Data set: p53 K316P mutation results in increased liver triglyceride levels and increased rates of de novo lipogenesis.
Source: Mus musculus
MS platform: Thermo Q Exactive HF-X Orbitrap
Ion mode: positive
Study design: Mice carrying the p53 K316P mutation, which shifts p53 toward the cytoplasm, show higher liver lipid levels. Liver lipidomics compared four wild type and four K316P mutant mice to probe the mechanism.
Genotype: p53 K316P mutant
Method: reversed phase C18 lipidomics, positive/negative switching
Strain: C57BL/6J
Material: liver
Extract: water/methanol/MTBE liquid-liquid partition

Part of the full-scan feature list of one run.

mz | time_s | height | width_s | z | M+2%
561.5615 | 927 | 1.8e6 | 5 | - | -
674.6176 | 927 | 1.7e6 | 11 | - | -
1109.9682 | 927 | 1.5e6 | 5 | - | -
1451.2234 | 927 | 1.0e6 | 5 | - | -
904.6936 | 927 | 9.0e5 | 124 | - | -
645.6184 | 928 | 8.5e6 | 8 | 1 | -
942.8901 | 928 | 5.6e6 | 16 | 1 | -
1032.9906 | 928 | 2.6e6 | 10 | 1 | -
759.5738 | 928 | 2.6e6 | 138 | - | -
535.5457 | 928 | 2.3e6 | 7 | - | -
805.7298 | 928 | 1.9e6 | 5 | 1 | -
1078.9942 | 928 | 1.7e6 | 5 | - | -
838.7839 | 928 | 1.2e6 | 36 | - | -
837.7722 | 928 | 1.1e6 | 14 | - | -
792.7086 | 928 | 7.3e5 | 44 | - | -
746.6364 | 928 | 6.9e5 | 66 | - | -
946.8801 | 929 | 2.2e7 | 11 | 1 | 24
643.6031 | 929 | 8.8e6 | 8 | 1 | -
647.5983 | 929 | 6.1e6 | 12 | 1 | -
1183.0578 | 929 | 2.4e6 | 16 | 1 | -
1394.1915 | 929 | 1.9e6 | 8 | 1 | -
671.6342 | 929 | 1.8e6 | 7 | - | -
780.7803 | 929 | 1.4e6 | 5 | - | -
1574.2750 | 929 | 1.1e6 | 5 | - | -
1062.9413 | 929 | 1.1e6 | 22 | 1 | -
920.8644 | 931 | 2.3e7 | 10 | 1 | 18
916.8710 | 931 | 2.0e7 | 8 | 1 | 20
563.5406 | 931 | 1.6e7 | 8 | 1 | -
972.8962 | 931 | 1.5e7 | 11 | 1 | -
921.8246 | 931 | 6.1e6 | 8 | 1 | -
1036.9261 | 931 | 5.7e6 | 14 | 1 | -
899.8436 | 931 | 5.2e6 | 8 | 1 | -
621.5822 | 931 | 4.5e6 | 10 | 1 | -
673.6141 | 931 | 3.2e6 | 12 | - | -
675.6299 | 931 | 2.2e6 | 11 | 1 | -
1000.9719 | 931 | 1.4e6 | 6 | - | -
977.8436 | 931 | 1.4e6 | 26 | - | -
761.5870 | 931 | 1.3e6 | 129 | - | -
1020.9225 | 931 | 6.0e5 | 10 | - | -
864.8394 | 932 | 2.4e7 | 7 | 1 | 19
